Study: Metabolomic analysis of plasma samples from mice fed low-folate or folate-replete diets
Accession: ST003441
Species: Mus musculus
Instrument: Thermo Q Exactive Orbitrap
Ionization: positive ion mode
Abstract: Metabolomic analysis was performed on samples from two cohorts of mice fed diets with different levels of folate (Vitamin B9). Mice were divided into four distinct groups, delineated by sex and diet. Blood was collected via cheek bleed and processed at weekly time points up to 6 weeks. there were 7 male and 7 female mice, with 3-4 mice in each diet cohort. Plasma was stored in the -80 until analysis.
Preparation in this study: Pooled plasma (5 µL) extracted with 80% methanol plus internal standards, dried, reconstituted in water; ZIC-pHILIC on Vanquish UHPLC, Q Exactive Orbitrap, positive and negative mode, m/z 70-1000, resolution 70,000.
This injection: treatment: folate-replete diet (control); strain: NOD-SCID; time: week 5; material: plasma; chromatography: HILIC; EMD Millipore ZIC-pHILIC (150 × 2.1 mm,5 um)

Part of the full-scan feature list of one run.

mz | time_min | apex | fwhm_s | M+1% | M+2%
968.695 | 7.71 | 1.8e6 | 31 | - | -
968.807 | 7.71 | 1.7e6 | 21 | - | -
127.076 | 7.71 | 1.2e6 | 14 | - | -
226.045 | 7.71 | 7.9e5 | 18 | - | -
123.044 | 7.73 | 5.8e6 | 13 | 8 | -
174.085 | 7.73 | 4.5e6 | 14 | - | -
968.473 | 7.73 | 2.1e6 | 17 | - | -
130.068 | 7.73 | 1.9e6 | 14 | - | -
968.251 | 7.73 | 9.6e5 | 31 | 241 | -
156.074 | 7.73 | 9.3e5 | 14 | - | -
229.155 | 7.75 | 1.4e6 | 13 | 16 | -
970.476 | 7.75 | 1.3e6 | 42 | - | -
783.882 | 7.79 | 1.1e6 | 24 | - | -
970.365 | 7.80 | 1.6e6 | 26 | - | -
968.918 | 7.80 | 1.4e6 | 19 | - | -
783.757 | 7.80 | 1.2e6 | 36 | - | -
873.527 | 7.82 | 1.3e6 | 31 | - | -
970.587 | 7.82 | 1.3e6 | 31 | - | -
873.328 | 7.82 | 9.5e5 | 27 | - | -
970.253 | 7.84 | 1.6e6 | 12 | - | -
970.698 | 7.84 | 1.2e6 | 11 | - | -
273.108 | 7.84 | 1.0e6 | 15 | 13 | -
969.029 | 7.84 | 1.0e6 | 20 | - | -
970.142 | 7.84 | 9.7e5 | 19 | - | -
784.007 | 7.84 | 7.5e5 | 21 | - | -
783.632 | 7.88 | 1.2e6 | 39 | - | -
968.362 | 7.90 | 1.4e6 | 26 | - | -
163.110 | 7.92 | 8.6e5 | 11 | - | -
875.331 | 7.92 | 7.4e5 | 12 | - | -
162.113 | 7.94 | 2.2e8 | 12 | 8 | 1
735.395 | 7.94 | 9.6e5 | 38 | 51 | -
160.133 | 7.96 | 1.6e7 | 12 | 8 | 1
873.732 | 7.98 | 9.7e5 | 8 | - | -
234.077 | 8.00 | 1.1e7 | 56 | - | -
146.118 | 8.00 | 3.2e6 | 12 | 7 | -
873.629 | 8.00 | 1.2e6 | 17 | 16 | -
279.101 | 8.02 | 2.2e6 | 11 | 11 | -
244.129 | 8.02 | 1.2e6 | 26 | - | -
735.730 | 8.02 | 9.4e5 | 38 | 76 | -
73.065 | 8.04 | 3.0e6 | 206 | - | -
315.082 | 8.04 | 8.2e5 | 12 | - | -
203.139 | 8.14 | 1.5e6 | 13 | 11 | -
175.108 | 8.16 | 3.4e6 | 14 | 8 | -
104.071 | 8.18 | 1.7e6 | 30 | - | -
166.053 | 8.24 | 1.0e7 | 12 | 6 | 5
188.035 | 8.24 | 1.8e6 | 11 | - | -
149.027 | 8.24 | 1.5e6 | 12 | - | -
708.277 | 8.30 | 7.5e5 | 6 | - | -
247.129 | 8.34 | 2.5e6 | 12 | 10 | -
250.051 | 8.34 | 2.4e6 | 122 | - | -
235.081 | 8.38 | 8.4e5 | 56 | - | -
88.076 | 8.40 | 4.1e6 | 19 | 4 | -
106.086 | 8.42 | 4.9e7 | 15 | 4 | -
348.176 | 8.42 | 1.1e6 | 14 | 16 | -
203.053 | 8.44 | 4.1e6 | 18 | 7 | -
205.068 | 8.44 | 1.2e6 | 11 | - | -
259.092 | 8.46 | 9.0e5 | 9 | - | -
241.130 | 8.52 | 2.2e6 | 11 | 11 | -
174.087 | 8.56 | 1.6e6 | 16 | - | -
200.103 | 8.58 | 1.0e7 | 15 | 9 | -
302.071 | 8.67 | 9.8e6 | 7 | 6 | 3
301.074 | 8.67 | 2.3e6 | 7 | - | -
380.048 | 8.67 | 1.3e6 | 7 | 14 | -
212.095 | 8.69 | 1.3e8 | 81 | 7 | 5
198.097 | 8.69 | 2.4e6 | 9 | - | -
282.118 | 8.71 | 1.4e6 | 9 | - | -
191.103 | 8.71 | 1.1e6 | 8 | - | -
180.087 | 8.71 | 1.0e6 | 9 | - | -
307.026 | 8.73 | 4.3e6 | 8 | 6 | -
306.030 | 8.73 | 1.0e6 | 9 | - | -
203.053 | 8.75 | 2.4e7 | 9 | 7 | 1
244.079 | 8.75 | 2.7e6 | 8 | 10 | -
250.051 | 8.77 | 2.6e6 | 38 | - | -
235.080 | 8.77 | 1.3e6 | 8 | - | -
641.353 | 8.77 | 7.3e5 | 14 | - | -
385.003 | 8.79 | 9.9e5 | 15 | - | -
641.210 | 8.79 | 8.7e5 | 14 | - | -
120.066 | 8.83 | 3.3e7 | 12 | 5 | -
102.055 | 8.83 | 9.5e6 | 10 | 4 | -
74.060 | 8.83 | 5.3e6 | 10 | - | -
747.744 | 8.83 | 7.4e5 | 7 | - | -
125.076 | 8.85 | 4.2e6 | 12 | - | -
107.065 | 8.85 | 8.4e5 | 13 | - | -
118.079 | 8.87 | 1.0e7 | 6 | - | -
78.067 | 8.87 | 9.0e5 | 12 | - | -
157.080 | 8.89 | 8.2e6 | 20 | 7 | -
157.074 | 8.89 | 1.3e6 | 20 | - | -
83.060 | 8.89 | 7.9e5 | 28 | - | -
710.785 | 8.89 | 7.4e5 | 13 | - | -
156.077 | 8.91 | 1.2e8 | 20 | 0 | -
165.088 | 8.91 | 4.9e7 | 20 | - | -
110.071 | 8.91 | 1.7e7 | 17 | 6 | -
178.059 | 8.91 | 2.3e6 | 12 | - | -
362.083 | 8.91 | 1.8e6 | 14 | - | -
95.060 | 8.91 | 1.3e6 | 119 | - | -
125.000 | 8.91 | 9.1e5 | 14 | - | -
872.849 | 8.91 | 7.4e5 | 19 | - | -
258.110 | 8.92 | 1.7e8 | 13 | 9 | 1
133.080 | 8.92 | 2.3e7 | 8 | 1 | -
280.092 | 8.92 | 8.1e6 | 13 | - | -
